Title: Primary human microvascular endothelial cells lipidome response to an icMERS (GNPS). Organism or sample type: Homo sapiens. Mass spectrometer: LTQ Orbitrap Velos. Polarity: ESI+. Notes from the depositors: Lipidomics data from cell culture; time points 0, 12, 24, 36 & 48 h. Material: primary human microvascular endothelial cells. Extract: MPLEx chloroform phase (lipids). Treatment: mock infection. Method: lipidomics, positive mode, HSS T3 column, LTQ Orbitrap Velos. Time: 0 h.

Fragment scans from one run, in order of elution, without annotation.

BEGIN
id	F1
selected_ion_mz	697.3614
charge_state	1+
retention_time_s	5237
Mass,Relative intensity
680.3060,1000
323.3970,642
340.0616,186
580.7539,171
679.0089,121
662.3259,63
639.5499,49
638.6811,44
637.5736,42
612.7090,39
677.9316,32
635.8658,32
371.8864,31
504.4589,28
622.6425,26
568.1594,25
361.4391,25
151.1009,25
592.2227,25
595.3768,22
467.2448,21
236.1979,21
552.8624,19
676.5431,18
426.3613,18
306.1570,16
608.5521,16
424.3806,15
479.8087,15
419.2814,15
651.2692,14
338.3520,14
397.4496,14
421.3148,14
651.8760,13
526.4045,13
END

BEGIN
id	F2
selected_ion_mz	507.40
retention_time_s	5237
Mass,Relative intensity
191.1059,1000
432.4173,869
465.4753,832
263.7412,800
426.0755,757
342.2909,736
479.8757,734
224.0246,682
433.8350,675
224.0404,667
125.9024,625
126.1122,613
END

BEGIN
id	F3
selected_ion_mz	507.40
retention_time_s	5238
Mass,Relative intensity
489.8469,1000
446.9993,787
448.2792,760
461.1878,595
371.3122,449
395.2052,429
450.3044,420
471.4707,391
449.1979,389
271.0730,362
491.4216,361
490.5615,354
422.4417,332
253.0424,326
241.0156,318
472.5302,302
499.3751,297
224.9961,247
286.8824,247
337.8164,224
297.1075,223
464.7560,210
243.0868,209
112.1030,207
443.5406,206
405.2155,194
358.1612,189
266.1129,176
283.1400,174
260.8109,174
306.9381,166
263.2449,157
293.2269,157
420.1298,156
227.1110,153
349.2420,152
END

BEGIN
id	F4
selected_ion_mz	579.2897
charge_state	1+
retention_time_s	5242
Mass,Relative intensity
301.1653,1000
562.7980,127
571.3328,31
518.5051,12
END

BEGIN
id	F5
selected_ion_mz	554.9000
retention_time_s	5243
Mass,Relative intensity
537.7514,1000
536.5135,188
470.4079,171
496.9749,78
313.2383,39
415.0286,34
422.2239,31
467.4233,23
296.2990,20
311.2584,20
461.4995,19
354.4163,19
438.7890,19
495.3548,19
290.3394,18
421.3017,17
286.3327,17
367.1410,16
259.2395,15
272.3307,15
494.3769,14
END

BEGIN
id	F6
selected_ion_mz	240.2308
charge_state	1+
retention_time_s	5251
Mass,Relative intensity
182.0783,1000
194.2231,923
222.2498,758
169.2173,672
141.1450,622
181.1785,563
164.1988,471
125.1043,295
136.0790,264
183.2359,230
140.1538,197
137.1297,193
212.2559,185
166.1354,176
206.1969,148
170.0520,121
142.1564,98
56.8967,95
199.9224,95
205.0626,94
82.9211,54
202.1898,54
70.9665,50
110.1281,46
168.1041,43
127.0691,36
195.1349,33
196.1175,30
END

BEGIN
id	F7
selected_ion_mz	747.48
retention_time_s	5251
Mass,Relative intensity
184.0725,1000
747.4856,244
463.2173,148
469.3242,109
185.0767,95
181.8827,78
246.9523,66
120.1309,63
360.9342,63
190.0780,62
245.9698,62
624.9516,62
745.4153,61
179.0923,60
195.7861,60
294.9614,60
203.1747,57
668.0681,54
103.9760,53
416.2710,48
END

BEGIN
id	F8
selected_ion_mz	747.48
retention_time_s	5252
Mass,Relative intensity
469.3646,1000
301.2196,142
606.7111,57
729.6106,34
184.0942,31
704.2307,29
730.6541,20
623.5815,16
687.8491,14
689.5487,13
645.7505,12
470.4404,12
465.4813,11
739.5790,10
649.9739,10
END

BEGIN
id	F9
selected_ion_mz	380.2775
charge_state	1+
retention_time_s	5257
Mass,Relative intensity
362.3928,1000
363.2885,735
268.1469,571
321.3282,458
339.1011,339
97.0677,318
107.9323,305
319.8625,239
352.2350,226
344.3638,218
83.0163,186
291.8900,161
224.1125,156
266.2149,153
125.1186,131
371.7948,130
135.0774,130
220.1364,121
118.0376,112
323.3292,101
91.0248,99
337.3447,95
109.1462,92
336.1952,78
169.9920,73
85.1005,70
324.3313,63
244.0330,54
148.9199,50
END

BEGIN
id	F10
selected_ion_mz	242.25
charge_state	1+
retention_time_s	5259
Mass,Relative intensity
184.1685,1000
182.0412,727
183.0240,255
196.2137,211
200.1053,154
160.1886,82
156.1373,58
206.0995,53
214.2396,34
225.2230,30
109.0904,29
226.2890,28
184.7755,27
207.2174,26
130.1693,22
106.0724,21
199.0211,19
201.1518,17
162.0698,16
164.1643,15
58.0701,12
202.0493,10
END

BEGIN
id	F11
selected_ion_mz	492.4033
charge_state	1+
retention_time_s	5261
Mass,Relative intensity
447.3650,1000
475.4875,717
474.3661,702
436.0987,304
433.2855,238
434.2419,206
432.1104,182
484.1754,162
408.3219,160
465.5569,146
373.3500,144
357.3463,143
397.7054,126
254.0996,126
457.4739,104
413.2929,96
480.9623,90
307.2674,89
238.1707,81
351.2886,77
281.2809,65
407.0553,60
290.1436,54
416.5134,54
261.1776,52
450.2726,50
439.2865,50
304.0951,47
437.3814,46
403.1300,46
380.3108,46
352.3107,45
476.2818,45
334.0929,43
451.3914,41
224.0096,40
END

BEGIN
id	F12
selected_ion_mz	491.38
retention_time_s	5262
Mass,Relative intensity
473.5771,1000
435.2769,570
474.5682,481
407.3036,471
403.3444,231
406.0186,230
431.4181,229
483.5679,217
330.3094,214
283.3561,194
417.4380,194
432.3889,192
163.1413,157
455.5186,148
292.2923,132
433.4589,132
475.3462,130
289.2506,128
305.9080,117
323.3978,117
361.4122,117
261.1214,117
414.3448,115
397.1770,113
464.6717,109
457.4055,105
175.2035,101
456.5118,95
434.4398,95
459.2711,93
437.4583,92
180.9781,92
346.3054,90
379.2071,87
395.2453,86
355.3419,83
END

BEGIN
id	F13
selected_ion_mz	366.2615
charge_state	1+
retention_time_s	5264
Mass,Relative intensity
197.0582,1000
366.2629,495
321.2920,434
313.2800,277
178.9341,260
101.0296,258
115.8850,254
271.7132,247
131.1451,244
143.1861,241
END

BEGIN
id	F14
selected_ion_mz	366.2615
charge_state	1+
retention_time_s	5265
Mass,Relative intensity
349.4258,1000
309.1034,550
306.2066,444
348.2405,416
340.2053,401
321.1256,305
307.3432,236
308.2985,203
226.2883,161
281.9925,154
159.1253,145
324.1481,142
305.3272,138
133.1721,137
283.3197,122
281.3064,114
325.3721,109
255.1838,105
310.0035,98
237.2203,96
184.0989,92
167.0860,91
330.3598,85
319.1125,82
350.3640,73
261.1735,64
129.0255,57
298.8489,55
258.1837,54
240.1737,52
332.1040,51
201.9382,50
293.0196,50
250.2794,49
197.1234,42
223.0141,41
END

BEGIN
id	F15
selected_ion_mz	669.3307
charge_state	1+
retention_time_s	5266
Mass,Relative intensity
295.2850,1000
652.3165,983
340.0078,343
651.6332,265
552.7171,182
277.2793,129
650.6432,109
436.1409,67
610.6667,42
283.2894,42
543.5044,28
611.4605,27
653.0746,27
524.5629,26
609.5783,26
530.4991,23
614.2164,22
367.4084,19
633.5533,18
395.2072,18
464.5286,18
545.3125,17
428.2716,17
521.4932,15
477.4790,14
195.1964,14
660.5925,14
263.3227,12
387.0713,11
551.7482,11
END

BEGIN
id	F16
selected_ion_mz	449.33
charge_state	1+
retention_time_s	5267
Mass,Relative intensity
291.1810,1000
141.1263,910
290.2009,902
142.1170,737
85.1043,381
99.1258,380
309.1844,379
308.3495,345
143.1632,235
289.3139,224
431.3755,113
393.2711,91
307.1974,89
408.2885,55
148.9203,50
432.4094,47
361.1866,46
151.1058,40
409.0202,38
292.1108,36
279.3398,36
389.9130,34
391.1981,34
379.4583,31
352.7790,26
399.4784,25
371.2451,24
191.0486,24
388.1332,22
339.3492,20
253.9612,20
184.9354,20
149.9266,18
350.3602,17
391.9684,16
389.2841,15
END

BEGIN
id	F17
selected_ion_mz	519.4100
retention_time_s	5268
Mass,Relative intensity
501.5741,1000
459.3112,521
502.5954,391
503.4241,315
483.3645,266
461.2347,243
309.0288,192
347.1303,192
179.1126,171
253.1757,141
485.0923,138
367.8449,135
474.1947,128
435.4190,120
462.3754,117
477.1075,116
365.4279,110
510.4350,107
111.0080,101
123.0568,99
393.4329,96
335.0111,95
460.1035,92
281.0917,88
426.1253,87
475.3327,87
387.3371,87
337.2911,85
269.2998,81
323.2687,75
124.1628,69
197.1595,69
237.1501,69
443.3076,66
248.0723,60
424.8119,58
END

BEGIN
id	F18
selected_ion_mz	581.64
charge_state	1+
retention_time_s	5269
Mass,Relative intensity
562.6913,1000
563.6063,838
564.6896,470
302.1859,190
525.2434,155
296.3710,125
313.3122,115
301.2515,110
523.9758,103
325.3481,101
303.3517,99
END

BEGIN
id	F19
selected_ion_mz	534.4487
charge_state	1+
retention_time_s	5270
Mass,Relative intensity
474.8702,1000
415.8568,481
288.9071,252
475.8709,230
300.9100,164
236.0715,109
93.9418,106
289.1581,106
276.2560,102
451.0781,102
276.1592,100
END

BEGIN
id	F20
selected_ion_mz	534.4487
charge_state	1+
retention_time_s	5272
Mass,Relative intensity
517.3716,1000
516.5197,735
448.8813,330
474.0781,320
475.0911,305
518.3723,292
476.0731,257
383.4720,231
352.0910,214
497.1648,179
415.8755,172
460.0035,149
363.1157,142
435.4413,140
477.1982,139
377.2580,135
461.1558,127
334.3726,127
525.9700,121
367.3416,119
421.3456,114
450.4698,107
490.5246,106
454.2986,106
492.9266,95
447.6750,94
END

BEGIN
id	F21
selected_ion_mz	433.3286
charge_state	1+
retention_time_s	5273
Mass,Relative intensity
289.0802,1000
275.0717,903
141.0980,779
127.1312,616
85.0967,463
293.1393,263
307.1742,225
149.0190,196
320.9798,93
415.2774,51
416.2065,47
375.2209,40
322.9380,40
155.2017,23
376.1867,20
83.1124,18
398.1864,16
287.3368,14
349.2298,13
125.1121,12
167.1235,12
352.3895,12
273.1235,11
162.0094,11
373.1211,11
314.0065,11
END

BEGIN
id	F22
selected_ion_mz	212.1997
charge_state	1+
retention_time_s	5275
Mass,Relative intensity
141.1802,1000
152.1851,747
166.1751,716
195.1733,492
123.1415,347
150.1222,346
136.0257,309
183.0559,283
171.0279,241
169.1383,185
180.1768,121
125.1235,111
139.8439,87
110.0612,73
179.1194,66
178.1866,54
141.9027,46
167.2074,42
132.9986,38
88.0907,37
85.0982,28
END

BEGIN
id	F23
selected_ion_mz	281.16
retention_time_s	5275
Mass,Relative intensity
150.0260,1000
151.0278,752
149.0228,627
281.1606,207
264.2401,134
156.0383,112
214.0824,108
162.1852,91
END

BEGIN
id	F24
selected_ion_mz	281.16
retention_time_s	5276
Mass,Relative intensity
207.0586,1000
206.0863,420
204.9918,231
263.1595,162
151.0444,108
150.0899,95
148.9954,76
264.2538,67
235.2047,41
239.2162,27
224.0960,26
179.9080,24
197.2034,23
169.1070,20
265.2528,17
178.1278,13
225.2131,11
END

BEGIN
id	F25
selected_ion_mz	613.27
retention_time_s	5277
Mass,Relative intensity
596.1537,1000
239.2041,421
339.9821,165
358.1877,164
594.6359,81
357.0878,71
355.1761,67
528.1394,66
596.9515,46
483.0963,37
529.0547,36
439.1084,36
356.2000,35
571.8883,34
555.2655,32
557.5977,26
539.5321,26
313.3317,25
553.5831,25
405.3352,25
341.2580,25
443.4287,24
554.2191,24
283.7380,22
269.0750,22
440.6952,19
417.3399,19
326.2079,19
565.2786,18
496.1379,16
409.3771,15
423.1888,15
578.3586,14
353.9385,14
469.2718,14
359.0451,13
END

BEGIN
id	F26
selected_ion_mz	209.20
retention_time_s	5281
Mass,Relative intensity
149.0363,1000
190.9910,719
166.9745,535
139.1483,71
189.7759,26
153.1837,16
END

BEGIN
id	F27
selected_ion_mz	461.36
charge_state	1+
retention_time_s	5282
Mass,Relative intensity
289.0921,1000
141.1089,970
303.0420,796
155.1394,653
99.1305,460
321.2328,450
85.0740,442
307.2136,420
149.0343,136
113.0544,59
443.3011,51
403.2653,48
97.1236,32
461.3669,31
167.1258,31
140.0101,29
452.4699,23
301.0118,22
444.2898,20
420.0318,17
375.9943,15
426.3746,13
453.1916,12
303.7131,12
401.1164,12
180.8874,11
377.1296,11
85.8766,10
363.1922,10
END

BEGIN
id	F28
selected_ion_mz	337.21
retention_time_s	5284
Mass,Relative intensity
319.3555,1000
320.3436,614
277.0899,349
151.1242,268
179.0970,241
279.2619,229
263.2820,212
292.2458,177
252.8887,146
280.3460,124
137.0302,116
227.1167,111
224.8655,109
189.1937,109
218.9578,92
275.8825,92
181.1884,91
293.1274,88
191.1879,73
163.0143,70
256.1237,63
135.1068,61
281.2711,57
216.9972,47
275.2628,45
223.1995,42
185.2040,31
267.1213,30
END

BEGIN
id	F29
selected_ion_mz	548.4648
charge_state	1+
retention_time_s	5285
Mass,Relative intensity
530.6071,1000
531.3135,747
490.2793,602
489.2196,425
463.0089,304
313.2538,268
461.3727,259
327.1977,252
286.0500,236
506.1015,222
247.1680,204
463.9736,199
447.4828,183
418.3271,170
520.0435,155
532.4916,153
504.4318,152
478.5190,150
349.4021,147
488.1723,146
407.9961,142
467.3735,141
475.4731,124
522.2478,124
541.0121,123
400.3453,122
492.3998,114
326.1979,112
412.9502,106
405.2097,105
294.3209,100
437.4225,95
429.3672,93
414.4405,91
290.1680,91
362.9409,91
END

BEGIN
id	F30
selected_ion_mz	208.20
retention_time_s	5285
Mass,Relative intensity
208.2053,1000
208.1688,241
208.1465,10
207.1953,8
END

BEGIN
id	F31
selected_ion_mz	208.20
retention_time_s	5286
Mass,Relative intensity
149.0794,1000
191.1608,696
180.1635,530
206.1605,172
167.0366,156
139.9629,66
END

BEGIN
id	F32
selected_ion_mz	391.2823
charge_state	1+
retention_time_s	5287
Mass,Relative intensity
148.9857,1000
279.0577,894
113.1101,315
166.9805,192
260.9911,157
71.0611,143
279.7104,19
END

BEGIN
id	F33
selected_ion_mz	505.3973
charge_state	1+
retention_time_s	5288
Mass,Relative intensity
497.2173,1000
487.3077,807
488.5036,549
445.3376,476
394.4039,334
415.3929,224
475.4749,219
236.2802,182
429.2462,167
359.7623,150
332.1844,148
125.1416,131
369.8621,128
267.3076,127
205.1239,112
358.1302,109
282.1298,108
420.4743,107
446.2915,103
355.0036,102
340.2614,98
448.4159,94
238.2142,94
370.9128,89
276.9379,88
174.1823,88
287.2213,85
421.2268,82
425.2860,81
254.1002,79
367.4463,79
361.4103,76
279.2914,75
449.6954,74
222.0851,72
406.7094,68
END

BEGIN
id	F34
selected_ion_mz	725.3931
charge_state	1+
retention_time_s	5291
Mass,Relative intensity
708.1771,1000
351.3721,871
608.6795,530
666.5927,388
706.5790,231
627.5576,222
339.9581,194
364.4485,179
667.5230,178
365.3774,103
361.3165,90
591.1631,87
717.0272,76
427.2236,71
223.2464,64
665.5403,59
580.6174,53
636.4037,52
273.0278,51
640.4211,51
551.5917,50
704.0193,46
362.3369,45
601.6866,43
555.4960,39
589.7739,39
571.2704,35
602.6522,35
473.2748,33
477.5070,33
442.3040,32
689.6937,32
685.5840,32
628.9213,30
682.5414,29
681.6725,28
END

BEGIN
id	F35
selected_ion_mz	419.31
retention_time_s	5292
Mass,Relative intensity
360.8371,1000
149.0225,210
359.8287,36
377.8340,26
412.0282,25
143.0168,21
182.8985,20
262.2849,19
END

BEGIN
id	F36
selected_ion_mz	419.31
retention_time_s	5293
Mass,Relative intensity
275.1077,1000
127.1596,806
149.0855,436
401.3611,397
261.2242,394
293.1951,353
289.3230,230
361.0623,182
402.3391,153
279.2703,148
113.1131,147
334.1224,112
363.2905,101
307.2722,86
335.1211,80
359.2529,76
383.9899,59
191.9012,55
376.8992,55
319.1883,55
360.0352,54
123.1644,50
283.8837,50
211.1156,48
250.0920,44
148.0096,42
403.1978,41
155.0468,38
375.1813,35
362.3684,32
153.1458,31
345.2120,30
342.3456,29
343.3548,29
327.3446,28
265.1674,27
END

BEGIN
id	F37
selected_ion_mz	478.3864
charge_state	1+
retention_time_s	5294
Mass,Relative intensity
419.8506,1000
360.8365,410
322.9131,269
304.9023,269
167.9925,160
263.9011,98
418.8555,40
377.8372,36
240.7902,31
188.2083,28
189.2108,28
397.3875,27
120.1515,26
END

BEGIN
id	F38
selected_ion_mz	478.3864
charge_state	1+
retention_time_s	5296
Mass,Relative intensity
461.3745,1000
460.2600,781
419.1667,356
420.2009,264
393.0369,181
169.1287,137
295.2241,134
421.0160,112
443.3380,110
168.1519,104
332.1576,103
259.1144,98
249.0968,88
219.0320,87
309.8460,86
311.3048,86
335.9907,73
454.7035,72
280.7686,71
278.2963,64
305.3138,62
438.3624,62
254.2762,54
425.7082,54
193.0966,53
320.2946,52
391.2015,52
190.1514,51
223.1956,51
163.1951,47
379.4328,45
204.1530,45
284.0305,45
361.1049,42
433.4043,40
462.2413,36
END

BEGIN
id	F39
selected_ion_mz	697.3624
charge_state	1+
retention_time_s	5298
Mass,Relative intensity
680.4085,1000
323.2906,943
305.3593,305
679.3949,273
340.0512,263
580.8460,161
552.7961,120
653.3310,68
425.1899,62
639.7687,47
662.1620,45
235.2814,41
545.5317,40
599.5709,37
469.5172,36
626.6552,34
638.4910,30
365.0944,28
538.6155,27
463.4014,26
649.8915,25
324.0292,25
374.1020,25
195.1337,24
633.3060,22
437.4479,22
612.2503,22
321.9632,21
579.4517,20
676.8589,20
598.6409,20
391.1854,19
615.4220,18
429.2094,18
623.2421,18
591.7913,18
END

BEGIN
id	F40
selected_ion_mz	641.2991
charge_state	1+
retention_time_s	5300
Mass,Relative intensity
624.3126,1000
267.3166,521
340.0130,215
622.8837,97
583.5104,52
556.4598,50
594.4388,25
524.7180,24
361.2961,22
342.1009,21
599.7318,21
329.4035,20
541.1122,19
578.6409,18
564.9492,16
632.5032,14
605.3812,14
479.3336,14
581.4901,14
598.2219,13
174.1780,13
248.2045,13
485.6829,13
137.0925,12
311.3102,12
249.2498,11
438.5164,11
451.4685,10
END
